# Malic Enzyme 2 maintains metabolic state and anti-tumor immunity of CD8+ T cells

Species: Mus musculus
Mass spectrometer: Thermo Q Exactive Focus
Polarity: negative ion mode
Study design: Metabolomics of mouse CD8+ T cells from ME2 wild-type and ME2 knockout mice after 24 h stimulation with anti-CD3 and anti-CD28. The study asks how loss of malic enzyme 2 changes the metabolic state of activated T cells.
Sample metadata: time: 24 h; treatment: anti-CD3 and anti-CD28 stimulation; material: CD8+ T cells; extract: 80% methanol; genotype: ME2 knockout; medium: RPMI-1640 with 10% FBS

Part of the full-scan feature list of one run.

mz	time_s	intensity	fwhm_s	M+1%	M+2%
269.213	1523	3.2e5	16	22	-
121.021	1523	1.5e5	6	-	-
225.186	1523	1.5e5	17	-	-
277.145	1525	2.2e5	9	-	-
295.228	1525	1.9e5	16	-	-
248.987	1526	2.0e5	38	-	-
398.125	1526	1.4e5	33	-	-
178.984	1527	1.5e6	10	-	-
120.021	1527	5.8e5	25	-	-
213.186	1527	3.5e5	30	-	-
297.244	1528	5.4e5	17	-	-
265.148	1529	2.0e6	16	-	-
121.014	1529	5.9e5	40	-	-
179.984	1529	2.4e5	23	-	-
300.263	1529	1.4e5	9	-	-
114.936	1530	1.8e6	16	-	-
178.984	1530	1.1e6	6	-	-
293.213	1530	1.8e5	14	-	-
593.132	1530	1.6e5	13	-	-
239.202	1530	1.4e5	14	-	-
321.221	1531	8.9e5	18	21	-
266.152	1531	3.3e5	13	-	-
301.218	1531	2.6e5	17	-	-
469.091	1531	1.5e5	14	-	-
267.144	1531	1.3e5	6	-	-
228.205	1532	5.8e5	11	-	-
299.260	1532	4.4e5	16	-	-
162.960	1532	1.9e5	12	-	-
430.166	1532	1.7e5	21	-	-
204.971	1532	1.6e5	14	-	-
337.312	1532	1.5e5	12	-	-
298.248	1532	1.4e5	15	-	-
297.154	1533	9.1e5	14	13	-
194.940	1533	7.9e5	44	-	-
275.169	1533	4.1e5	15	-	-
109.041	1533	3.3e5	10	-	-
132.057	1533	3.2e5	7	-	-
123.902	1533	1.7e5	8	-	-
171.067	1533	1.5e5	14	-	-
122.036	1533	1.3e5	9	-	-
